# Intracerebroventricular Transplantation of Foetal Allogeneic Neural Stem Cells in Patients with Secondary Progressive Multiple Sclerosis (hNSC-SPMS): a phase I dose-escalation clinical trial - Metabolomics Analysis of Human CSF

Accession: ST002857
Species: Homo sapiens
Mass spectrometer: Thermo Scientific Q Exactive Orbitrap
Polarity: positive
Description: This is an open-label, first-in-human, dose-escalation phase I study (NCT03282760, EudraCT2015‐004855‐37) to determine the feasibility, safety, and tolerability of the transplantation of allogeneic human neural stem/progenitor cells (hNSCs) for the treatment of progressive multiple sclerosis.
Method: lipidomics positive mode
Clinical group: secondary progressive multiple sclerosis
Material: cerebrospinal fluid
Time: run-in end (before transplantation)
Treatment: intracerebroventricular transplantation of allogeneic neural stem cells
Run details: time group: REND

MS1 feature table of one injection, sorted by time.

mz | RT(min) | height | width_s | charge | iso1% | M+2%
347.0963 | 3.28 | 2.1e4 | 31 | - | - | -
321.0533 | 3.28 | 2.0e4 | 33 | - | - | -
536.1660 | 3.28 | 1.7e4 | 31 | - | - | -
389.1508 | 3.28 | 1.6e4 | 23 | - | - | -
203.0934 | 3.30 | 3.9e4 | 27 | - | - | -
277.1689 | 3.30 | 3.0e4 | 51 | - | - | -
261.1205 | 3.30 | 3.0e4 | 50 | - | - | -
261.1307 | 3.30 | 2.1e4 | 72 | - | - | -
280.1514 | 3.30 | 1.9e4 | 27 | - | - | -
273.1675 | 3.30 | 1.8e4 | 5 | - | - | -
179.0478 | 3.30 | 1.8e4 | 43 | - | - | -
364.0767 | 3.30 | 1.6e4 | 12 | - | - | -
540.5355 | 3.32 | 8.0e4 | 8 | 1 | 39 | -
235.1219 | 3.32 | 6.3e4 | 48 | - | - | -
177.0800 | 3.32 | 5.9e4 | 46 | - | - | -
221.0988 | 3.32 | 3.9e4 | 52 | - | - | -
263.0917 | 3.32 | 3.3e4 | 47 | - | - | -
222.0926 | 3.32 | 2.0e4 | 36 | - | - | -
259.0967 | 3.32 | 1.8e4 | 37 | - | - | -
169.1338 | 3.32 | 1.4e4 | 9 | - | - | -
337.0578 | 3.34 | 2.2e4 | 23 | - | - | -
258.1381 | 3.34 | 1.9e4 | 42 | - | - | -
496.3402 | 3.34 | 1.6e4 | 14 | - | - | -
579.5351 | 3.36 | 1.0e5 | 7 | 1 | 36 | -
614.5721 | 3.36 | 5.8e4 | 7 | - | - | -
199.0392 | 3.36 | 3.8e4 | 55 | - | - | -
346.1011 | 3.36 | 2.9e4 | 36 | - | - | -
161.0408 | 3.36 | 2.9e4 | 47 | - | - | -
176.0232 | 3.36 | 2.8e4 | 52 | - | - | -
279.1231 | 3.36 | 2.2e4 | 40 | - | - | -
361.0775 | 3.36 | 2.2e4 | 31 | - | - | -
265.1435 | 3.36 | 2.1e4 | 106 | - | - | -
266.1715 | 3.36 | 1.7e4 | 35 | - | - | -
161.0145 | 3.36 | 1.5e4 | 21 | - | - | -
180.0454 | 3.36 | 1.4e4 | 9 | - | - | -
706.2105 | 3.36 | 1.3e4 | 16 | - | - | -
568.5666 | 3.39 | 5.2e4 | 7 | - | - | -
601.4874 | 3.39 | 2.9e4 | 30 | - | - | -
203.0628 | 3.39 | 2.9e4 | 40 | - | - | -
255.1033 | 3.39 | 1.5e4 | 22 | - | - | -
197.0791 | 3.39 | 1.4e4 | 23 | - | - | -
160.0456 | 3.41 | 4.7e4 | 52 | - | - | -
219.0655 | 3.41 | 4.5e4 | 43 | - | - | -
266.1450 | 3.41 | 2.5e4 | 47 | - | - | -
203.0340 | 3.41 | 2.3e4 | 47 | - | - | -
613.1645 | 3.41 | 1.7e4 | 25 | - | - | -
175.9855 | 3.41 | 1.6e4 | 34 | - | - | -
607.5662 | 3.43 | 5.7e4 | 7 | - | - | -
642.6035 | 3.43 | 5.5e4 | 8 | - | - | -
221.1346 | 3.43 | 1.9e4 | 42 | - | - | -
647.4591 | 3.45 | 6.4e4 | 7 | - | - | -
363.1567 | 3.45 | 4.5e4 | 74 | - | - | -
671.2442 | 3.45 | 1.7e4 | 8 | - | - | -
183.1131 | 3.45 | 1.3e4 | 9 | - | - | -
1055.2982 | 3.47 | 4.3e4 | 7 | 1 | 97 | -
236.0726 | 3.47 | 3.2e4 | 43 | - | - | -
684.6135 | 3.47 | 2.8e4 | 5 | - | - | -
279.1845 | 3.47 | 2.6e4 | 46 | - | - | -
665.5690 | 3.47 | 2.1e4 | 10 | - | - | -
738.5917 | 3.49 | 3.0e4 | 18 | - | - | -
694.9876 | 3.49 | 2.7e4 | 61 | - | - | -
685.6359 | 3.49 | 2.5e4 | 25 | - | - | -
679.0139 | 3.49 | 2.0e4 | 47 | - | - | -
381.2977 | 3.49 | 1.6e4 | 37 | - | - | -
423.1777 | 3.49 | 1.5e4 | 47 | - | - | -
660.6141 | 3.52 | 1.1e5 | 18 | 1 | 54 | -
433.0048 | 3.52 | 7.1e4 | 63 | - | - | -
1128.3167 | 3.52 | 4.1e4 | 5 | 1 | 109 | 108
266.1198 | 3.52 | 2.3e4 | 47 | - | - | -
202.0676 | 3.52 | 2.0e4 | 90 | - | - | -
493.1009 | 3.52 | 1.7e4 | 9 | - | - | -
197.0288 | 3.52 | 1.5e4 | 20 | - | - | -
1202.3346 | 3.54 | 4.1e4 | 4 | 1 | 98 | 106
239.0758 | 3.54 | 3.4e4 | 30 | - | - | -
382.9494 | 3.54 | 2.7e4 | 39 | - | - | -
156.0422 | 3.54 | 2.0e4 | 26 | - | - | -
463.1631 | 3.54 | 2.0e4 | 7 | - | - | -
185.1286 | 3.54 | 1.5e4 | 43 | - | - | -
423.2142 | 3.56 | 9.7e4 | 118 | 1 | 28 | -
1278.3552 | 3.56 | 3.1e4 | 5 | - | - | -
197.0541 | 3.56 | 1.6e4 | 16 | - | - | -
530.9821 | 3.58 | 9.2e4 | 48 | - | - | -
546.9559 | 3.58 | 7.7e4 | 44 | - | - | -
674.6298 | 3.58 | 4.3e4 | 13 | 1 | 41 | -
628.9589 | 3.58 | 3.8e4 | 39 | - | - | -
316.9205 | 3.58 | 3.2e4 | 53 | - | - | -
597.0110 | 3.58 | 3.1e4 | 65 | - | - | -
740.6766 | 3.58 | 2.8e4 | 5 | - | - | -
710.9621 | 3.58 | 2.5e4 | 39 | - | - | -
776.9904 | 3.58 | 2.1e4 | 44 | - | - | -
792.9643 | 3.58 | 1.6e4 | 20 | - | - | -
394.3464 | 3.58 | 1.5e4 | 43 | - | - | -
156.1020 | 3.58 | 1.4e4 | 27 | - | - | -
146.1176 | 3.58 | 1.4e4 | 27 | - | - | -
727.6818 | 3.60 | 6.6e4 | 21 | 1 | 57 | 26
768.7075 | 3.60 | 5.3e4 | 7 | - | - | -
804.7108 | 3.60 | 5.0e4 | 16 | 1 | 59 | 34
381.1673 | 3.62 | 1.6e5 | 85 | - | - | -
782.7232 | 3.62 | 5.9e4 | 7 | - | - | -
699.6503 | 3.62 | 2.5e4 | 14 | 1 | 55 | -
657.6049 | 3.62 | 1.9e4 | 14 | - | - | -
158.1541 | 3.62 | 1.5e4 | 39 | - | - | -
769.6739 | 3.65 | 1.2e5 | 17 | 1 | 65 | 26
796.7386 | 3.65 | 7.6e4 | 7 | 1 | 55 | -
515.0081 | 3.65 | 6.4e4 | 55 | - | - | -
964.7390 | 3.65 | 3.1e4 | 5 | - | - | -
559.4940 | 3.65 | 2.5e4 | 77 | - | - | -
457.1366 | 3.65 | 2.0e4 | 27 | - | - | -
644.9327 | 3.65 | 2.0e4 | 31 | - | - | -
286.9704 | 3.65 | 1.5e4 | 9 | - | - | -
614.4838 | 3.65 | 1.3e4 | 29 | - | - | -
475.0912 | 3.65 | 1.3e4 | 27 | - | - | -
441.2250 | 3.67 | 1.8e5 | 103 | 1 | 27 | -
489.2251 | 3.67 | 1.0e5 | 90 | 1 | 30 | -
448.9787 | 3.67 | 8.9e4 | 55 | - | - | -
810.7545 | 3.67 | 6.8e4 | 5 | 1 | 54 | -
822.7542 | 3.67 | 4.0e4 | 9 | - | - | -
848.7698 | 3.67 | 2.7e4 | 10 | - | - | -
531.2724 | 3.67 | 2.7e4 | 94 | - | - | -
144.1020 | 3.67 | 1.4e4 | 47 | - | - | -
300.9464 | 3.69 | 1.0e5 | 48 | - | - | -
824.7700 | 3.69 | 9.6e4 | 5 | 1 | 51 | -
198.2047 | 3.69 | 9.5e4 | 96 | - | - | -
202.9694 | 3.69 | 8.1e4 | 47 | - | - | -
464.9528 | 3.69 | 7.5e4 | 39 | - | - | -
902.8163 | 3.69 | 4.8e4 | 7 | 1 | 53 | -
366.9757 | 3.69 | 4.2e4 | 38 | - | - | -
612.9849 | 3.69 | 4.1e4 | 56 | - | - | -
226.1802 | 3.69 | 4.0e4 | 96 | - | - | -
218.9434 | 3.69 | 4.0e4 | 47 | - | - | -
562.9297 | 3.69 | 3.9e4 | 43 | - | - | -
382.1708 | 3.69 | 3.8e4 | 79 | - | - | -
876.8007 | 3.69 | 3.5e4 | 10 | - | - | -
850.7849 | 3.69 | 3.3e4 | 13 | - | - | -
480.9266 | 3.69 | 3.2e4 | 48 | - | - | -
136.9402 | 3.69 | 3.0e4 | 40 | - | - | -
351.0016 | 3.69 | 2.5e4 | 42 | - | - | -
453.2249 | 3.69 | 2.5e4 | 63 | - | - | -
260.9281 | 3.69 | 2.0e4 | 29 | - | - | -
270.0019 | 3.69 | 1.9e4 | 21 | - | - | -
276.9020 | 3.69 | 1.8e4 | 14 | - | - | -
968.7701 | 3.71 | 5.0e4 | 8 | 1 | 71 | -
838.7853 | 3.71 | 3.5e4 | 9 | - | - | -
471.2145 | 3.73 | 3.7e4 | 90 | - | - | -
852.8008 | 3.73 | 3.2e4 | 10 | 1 | 68 | -
424.3634 | 3.73 | 1.4e4 | 30 | - | - | -
579.5347 | 3.73 | 1.3e4 | 21 | - | - | -
449.1489 | 3.73 | 1.1e4 | 10 | - | - | -
400.1813 | 3.75 | 7.1e4 | 96 | - | - | -
457.1991 | 3.75 | 1.6e4 | 40 | - | - | -
286.3015 | 3.75 | 1.3e4 | 30 | - | - | -
679.3668 | 3.75 | 1.1e4 | 16 | - | - | -
972.8989 | 3.78 | 6.7e4 | 14 | 1 | 73 | 35
372.3192 | 3.78 | 1.2e4 | 30 | - | - | -
527.3200 | 3.80 | 6.4e4 | 87 | 1 | 20 | -
660.3531 | 3.80 | 4.9e4 | 81 | 1 | 44 | -
526.2820 | 3.80 | 2.2e4 | 74 | - | - | -
470.2537 | 3.80 | 1.1e4 | 8 | - | - | -
154.0975 | 3.80 | 9.6e3 | 9 | - | - | -
937.8610 | 3.82 | 9.6e4 | 17 | 1 | 73 | 36
1116.9963 | 3.82 | 2.1e4 | 14 | 1 | 80 | -
311.3139 | 3.82 | 1.8e4 | 56 | - | - | -
575.1055 | 3.82 | 1.7e4 | 34 | - | - | -
1082.9614 | 3.82 | 1.2e4 | 10 | - | - | -
160.1332 | 3.82 | 1.1e4 | 13 | - | - | -
205.0038 | 3.84 | 4.5e4 | 81 | - | - | -
720.4103 | 3.84 | 3.1e4 | 85 | - | - | -
374.2326 | 3.84 | 1.2e4 | 27 | - | - | -
703.4056 | 3.84 | 1.2e4 | 9 | - | - | -
198.1489 | 3.84 | 1.2e4 | 9 | - | - | -
155.1179 | 3.84 | 1.1e4 | 14 | - | - | -
547.2249 | 3.86 | 1.6e4 | 43 | - | - | -
768.4112 | 3.86 | 1.5e4 | 59 | - | - | -
237.2214 | 3.86 | 9.5e3 | 16 | - | - | -
433.3313 | 3.89 | 1.1e4 | 9 | - | - | -
179.0477 | 3.89 | 1.0e4 | 16 | - | - | -
594.1582 | 3.89 | 1.0e4 | 12 | - | - | -
316.3212 | 3.91 | 3.6e4 | 48 | - | - | -
1081.9582 | 3.91 | 1.1e4 | 9 | - | - | -
431.2431 | 3.93 | 1.1e5 | 85 | - | - | -
258.2704 | 3.93 | 1.8e4 | 39 | - | - | -
136.7348 | 3.93 | 9.3e3 | 13 | - | - | -
419.2070 | 3.95 | 1.7e4 | 64 | - | - | -
144.1383 | 3.95 | 1.0e4 | 25 | - | - | -
499.2464 | 3.97 | 1.5e4 | 17 | - | - | -
1285.1836 | 3.97 | 1.1e4 | 12 | 1 | 120 | -
195.1857 | 3.97 | 1.1e4 | 7 | - | - | -
239.2250 | 3.99 | 1.4e4 | 23 | - | - | -
231.0683 | 3.99 | 1.2e4 | 8 | - | - | -
716.3790 | 3.99 | 1.1e4 | 31 | - | - | -
285.1180 | 3.99 | 9.9e3 | 10 | - | - | -
412.1885 | 4.02 | 4.4e4 | 55 | - | - | -
538.3167 | 4.02 | 2.5e4 | 79 | - | - | -
401.1598 | 4.02 | 1.1e4 | 33 | - | - | -
344.3525 | 4.04 | 1.4e4 | 23 | - | - | -
439.1885 | 4.04 | 1.3e4 | 20 | - | - | -
379.2018 | 4.04 | 1.1e4 | 10 | - | - | -
198.1490 | 4.04 | 1.1e4 | 13 | - | - | -
189.0910 | 4.06 | 1.3e4 | 17 | - | - | -
467.1251 | 4.06 | 1.2e4 | 14 | - | - | -
220.1395 | 4.06 | 1.1e4 | 9 | - | - | -
396.1752 | 4.08 | 1.5e4 | 36 | - | - | -
297.2902 | 4.08 | 1.0e4 | 17 | - | - | -
448.2695 | 4.10 | 8.1e4 | 81 | - | - | -
450.2490 | 4.12 | 2.3e4 | 74 | - | - | -
420.2463 | 4.15 | 9.3e4 | 86 | - | - | -
432.2467 | 4.15 | 2.3e4 | 68 | - | - | -
192.1100 | 4.19 | 5.6e4 | 85 | - | - | -
394.1797 | 4.19 | 3.7e4 | 81 | - | - | -
227.0833 | 4.19 | 2.1e4 | 76 | - | - | -
552.2083 | 4.19 | 1.7e4 | 14 | - | - | -
367.3767 | 4.19 | 1.5e4 | 39 | - | - | -
344.1042 | 4.19 | 1.4e4 | 12 | - | - | -
519.2359 | 4.19 | 1.3e4 | 31 | - | - | -
323.1642 | 4.19 | 1.1e4 | 26 | - | - | -
210.1206 | 4.21 | 1.9e5 | 86 | - | - | -
462.2938 | 4.21 | 3.6e4 | 78 | - | - | -
479.1857 | 4.21 | 2.9e4 | 61 | - | - | -
202.1802 | 4.21 | 2.3e4 | 48 | - | - | -
527.1861 | 4.21 | 2.0e4 | 59 | - | - | -
142.1228 | 4.21 | 2.0e4 | 35 | - | - | -
452.1233 | 4.21 | 1.4e4 | 26 | - | - | -
341.1749 | 4.23 | 7.4e4 | 83 | 1 | 24 | -
414.1854 | 4.23 | 1.8e4 | 35 | - | - | -
245.1859 | 4.23 | 1.3e4 | 33 | - | - | -
299.1643 | 4.25 | 5.5e4 | 82 | 1 | 24 | -
360.2078 | 4.25 | 5.1e4 | 86 | - | - | -
303.0524 | 4.25 | 2.2e4 | 46 | - | - | -
734.3897 | 4.25 | 1.9e4 | 69 | - | - | -
442.1786 | 4.25 | 1.9e4 | 47 | - | - | -
569.1919 | 4.28 | 1.3e4 | 31 | - | - | -
613.1649 | 4.28 | 1.3e4 | 8 | - | - | -
399.1657 | 4.30 | 1.8e4 | 38 | - | - | -
540.4472 | 4.30 | 1.6e4 | 26 | - | - | -
240.2325 | 4.30 | 1.4e4 | 16 | - | - | -
378.2180 | 4.32 | 6.0e4 | 81 | - | - | -
285.0665 | 4.32 | 1.6e4 | 25 | - | - | -
343.2956 | 4.32 | 1.3e4 | 38 | - | - | -
262.1501 | 4.34 | 1.9e5 | 53 | - | - | -
501.2334 | 4.34 | 3.0e4 | 44 | - | - | -
156.1578 | 4.34 | 2.8e4 | 90 | - | - | -
401.2323 | 4.34 | 2.3e4 | 78 | - | - | -
282.0505 | 4.34 | 1.7e4 | 52 | - | - | -
305.0749 | 4.34 | 1.6e4 | 17 | - | - | -
197.0540 | 4.34 | 1.4e4 | 23 | - | - | -
614.4838 | 4.34 | 1.4e4 | 36 | - | - | -
417.1322 | 4.36 | 3.3e4 | 56 | - | - | -
201.0721 | 4.36 | 2.6e4 | 96 | - | - | -
302.3054 | 4.36 | 2.1e4 | 83 | - | - | -
457.1995 | 4.36 | 1.7e4 | 23 | - | - | -
279.2319 | 4.36 | 1.5e4 | 46 | - | - | -
453.1168 | 4.36 | 1.5e4 | 13 | - | - | -
168.0373 | 4.36 | 1.4e4 | 47 | - | - | -
243.1191 | 4.38 | 4.1e4 | 47 | - | - | -
679.0141 | 4.38 | 1.7e4 | 23 | - | - | -
267.0900 | 4.38 | 1.4e4 | 51 | - | - | -
228.0197 | 4.41 | 4.1e4 | 85 | - | - | -
526.1911 | 4.41 | 1.6e4 | 48 | - | - | -
477.1892 | 4.43 | 6.3e4 | 61 | - | - | -
642.3426 | 4.43 | 5.6e4 | 82 | - | - | -
441.1759 | 4.43 | 4.5e4 | 46 | - | - | -
449.2736 | 4.43 | 2.2e4 | 82 | - | - | -
184.0569 | 4.43 | 2.1e4 | 44 | - | - | -
512.4161 | 4.43 | 2.1e4 | 82 | - | - | -
721.4138 | 4.43 | 1.8e4 | 68 | - | - | -
496.4208 | 4.43 | 1.7e4 | 68 | - | - | -
351.0016 | 4.43 | 1.7e4 | 10 | - | - | -
220.1395 | 4.43 | 1.7e4 | 30 | - | - | -
222.0650 | 4.43 | 1.7e4 | 13 | - | - | -
399.3468 | 4.43 | 1.7e4 | 76 | - | - | -
241.1733 | 4.43 | 1.6e4 | 59 | - | - | -
282.1226 | 4.43 | 1.6e4 | 26 | - | - | -
241.0981 | 4.43 | 1.5e4 | 31 | - | - | -
546.4004 | 4.43 | 1.3e4 | 39 | - | - | -
244.1144 | 4.43 | 1.2e4 | 8 | - | - | -
418.2225 | 4.45 | 1.5e5 | 89 | - | - | -
130.1592 | 4.45 | 1.2e5 | 96 | 1 | 11 | -
436.2337 | 4.45 | 1.2e5 | 85 | - | - | -
141.1387 | 4.45 | 9.7e4 | 89 | - | - | -
220.1031 | 4.45 | 7.5e4 | 103 | - | - | -
274.2741 | 4.45 | 5.8e4 | 115 | - | - | -
170.1541 | 4.45 | 3.7e4 | 95 | - | - | -
264.1476 | 4.45 | 3.7e4 | 48 | - | - | -
239.1009 | 4.45 | 3.4e4 | 44 | - | - | -
170.1733 | 4.45 | 2.7e4 | 87 | - | - | -
397.1419 | 4.45 | 2.6e4 | 91 | - | - | -
383.2219 | 4.45 | 2.5e4 | 76 | - | - | -
225.2091 | 4.45 | 2.2e4 | 62 | - | - | -
468.3899 | 4.45 | 2.2e4 | 94 | - | - | -
460.1279 | 4.45 | 1.7e4 | 47 | - | - | -
240.0759 | 4.45 | 1.6e4 | 39 | - | - | -
452.3949 | 4.45 | 1.6e4 | 77 | - | - | -
569.1921 | 4.45 | 1.4e4 | 8 | - | - | -
520.1857 | 4.45 | 1.4e4 | 16 | - | - | -
494.1722 | 4.45 | 1.3e4 | 68 | - | - | -
470.1350 | 4.47 | 3.3e4 | 49 | - | - | -
502.2358 | 4.47 | 3.0e4 | 86 | - | - | -
193.0066 | 4.47 | 2.4e4 | 31 | - | - | -
438.1419 | 4.47 | 2.2e4 | 47 | - | - | -
401.1961 | 4.47 | 1.6e4 | 64 | - | - | -
156.1384 | 4.47 | 1.6e4 | 55 | - | - | -
288.0661 | 4.47 | 1.4e4 | 14 | - | - | -
161.0408 | 4.47 | 1.3e4 | 29 | - | - | -
462.1611 | 4.49 | 6.6e4 | 47 | 1 | 36 | -
473.2899 | 4.49 | 2.0e4 | 78 | - | - | -
556.4423 | 4.49 | 1.9e4 | 48 | - | - | -
470.0905 | 4.49 | 1.7e4 | 21 | - | - | -
644.9328 | 4.49 | 1.4e4 | 17 | - | - | -
478.2808 | 4.51 | 5.3e4 | 86 | 1 | 29 | -
504.2081 | 4.51 | 3.0e4 | 57 | - | - | -
472.1317 | 4.51 | 2.2e4 | 52 | - | - | -
266.1196 | 4.51 | 1.9e4 | 38 | - | - | -
221.1347 | 4.51 | 1.6e4 | 33 | - | - | -
211.1936 | 4.51 | 1.5e4 | 39 | - | - | -
195.1857 | 4.51 | 1.3e4 | 16 | - | - | -
245.1860 | 4.51 | 1.3e4 | 8 | - | - | -
225.1962 | 4.54 | 5.0e4 | 106 | - | - | -
794.4468 | 4.54 | 1.4e4 | 60 | - | - | -
167.1544 | 4.56 | 6.7e4 | 177 | - | - | -
290.2690 | 4.56 | 3.7e4 | 107 | - | - | -
413.2325 | 4.56 | 2.9e4 | 89 | - | - | -
444.1505 | 4.56 | 1.7e4 | 38 | - | - | -
186.1490 | 4.56 | 1.5e4 | 9 | - | - | -
526.3167 | 4.58 | 1.9e5 | 85 | - | - | -
247.0508 | 4.58 | 1.8e5 | 72 | - | - | -
135.0805 | 4.58 | 1.1e5 | 90 | - | - | -
437.1388 | 4.58 | 6.6e4 | 55 | - | - | -
486.2759 | 4.58 | 4.4e4 | 83 | - | - | -
252.1675 | 4.58 | 4.1e4 | 90 | - | - | -
490.3165 | 4.58 | 2.8e4 | 83 | - | - | -
394.3462 | 4.58 | 1.9e4 | 20 | - | - | -
528.3229 | 4.58 | 1.4e4 | 17 | - | - | -
153.1024 | 4.58 | 1.2e4 | 9 | - | - | -
574.3166 | 4.60 | 5.4e4 | 82 | - | - | -
204.0198 | 4.60 | 3.2e4 | 72 | - | - | -
420.2649 | 4.60 | 2.5e4 | 82 | - | - | -
467.2435 | 4.60 | 2.2e4 | 73 | - | - | -
387.1805 | 4.60 | 1.9e4 | 73 | - | - | -
158.1541 | 4.60 | 1.6e4 | 44 | - | - | -
240.1027 | 4.60 | 1.6e4 | 39 | - | - | -
430.2438 | 4.60 | 1.5e4 | 23 | - | - | -
256.0461 | 4.60 | 1.5e4 | 10 | - | - | -
142.1228 | 4.60 | 1.3e4 | 16 | - | - | -
181.1701 | 4.60 | 1.2e4 | 9 | - | - | -
271.0507 | 4.62 | 4.7e4 | 68 | - | - | -
173.0962 | 4.62 | 4.4e4 | 86 | - | - | -
184.1698 | 4.62 | 3.3e4 | 99 | - | - | -
569.1914 | 4.62 | 1.5e4 | 8 | - | - | -
222.1005 | 4.62 | 1.5e4 | 40 | - | - | -
311.3139 | 4.62 | 1.3e4 | 8 | - | - | -
360.3238 | 4.62 | 1.3e4 | 10 | - | - | -
552.2086 | 4.62 | 1.2e4 | 13 | - | - | -
290.0817 | 4.64 | 7.7e4 | 65 | - | - | -
437.2373 | 4.64 | 3.4e4 | 72 | - | - | -
238.1055 | 4.64 | 3.1e4 | 46 | - | - | -
161.0961 | 4.64 | 2.8e4 | 104 | - | - | -
478.1919 | 4.64 | 2.7e4 | 48 | - | - | -
248.0348 | 4.64 | 2.7e4 | 78 | - | - | -
248.0508 | 4.64 | 2.2e4 | 16 | - | - | -
547.2256 | 4.64 | 1.3e4 | 14 | - | - | -
643.3464 | 4.67 | 2.7e4 | 79 | - | - | -
419.1284 | 4.67 | 1.6e4 | 47 | - | - | -
519.2362 | 4.67 | 1.6e4 | 10 | - | - | -
498.2490 | 4.67 | 1.4e4 | 16 | - | - | -
239.2250 | 4.67 | 1.1e4 | 9 | - | - | -
461.2899 | 4.69 | 1.1e5 | 92 | - | - | -
257.1683 | 4.69 | 2.6e4 | 124 | - | - | -
424.3635 | 4.69 | 1.6e4 | 27 | - | - | -
421.2499 | 4.69 | 1.5e4 | 20 | - | - | -
435.1422 | 4.71 | 1.5e5 | 53 | 1 | 36 | -
525.1891 | 4.71 | 3.7e4 | 61 | - | - | -
478.1388 | 4.71 | 3.6e4 | 42 | - | - | -
702.3999 | 4.71 | 3.3e4 | 77 | - | - | -
493.2587 | 4.71 | 2.7e4 | 78 | - | - | -
433.1086 | 4.71 | 2.6e4 | 57 | - | - | -
212.0373 | 4.71 | 2.3e4 | 35 | - | - | -
379.1306 | 4.71 | 1.8e4 | 102 | - | - | -
198.1854 | 4.71 | 1.8e4 | 73 | - | - | -
220.1697 | 4.71 | 1.6e4 | 65 | - | - | -
459.1867 | 4.73 | 1.2e5 | 46 | 1 | 38 | -
451.1197 | 4.73 | 4.9e4 | 46 | 1 | 35 | -
209.2013 | 4.73 | 4.4e4 | 169 | - | - | -
678.3637 | 4.73 | 4.1e4 | 77 | 1 | 35 | -
430.2590 | 4.73 | 3.2e4 | 94 | - | - | -
146.1541 | 4.75 | 8.7e4 | 53 | - | - | -
475.1647 | 4.75 | 5.6e4 | 33 | - | - | -
236.0726 | 4.75 | 5.5e4 | 29 | - | - | -
239.1260 | 4.75 | 5.4e4 | 39 | - | - | -
201.1086 | 4.75 | 4.1e4 | 6 | - | - | -
255.1035 | 4.75 | 4.1e4 | 30 | - | - | -
256.1844 | 4.75 | 4.0e4 | 17 | - | - | -
278.1278 | 4.75 | 3.2e4 | 42 | - | - | -
457.1530 | 4.75 | 2.8e4 | 35 | - | - | -
213.0566 | 4.75 | 2.8e4 | 20 | - | - | -
217.0418 | 4.75 | 2.3e4 | 25 | - | - | -
259.0967 | 4.75 | 2.1e4 | 43 | - | - | -
176.0151 | 4.75 | 1.8e4 | 9 | - | - | -
197.0791 | 4.75 | 1.8e4 | 5 | - | - | -
517.2113 | 4.75 | 1.6e4 | 43 | - | - | -
301.0447 | 4.77 | 2.1e5 | 5 | - | - | -
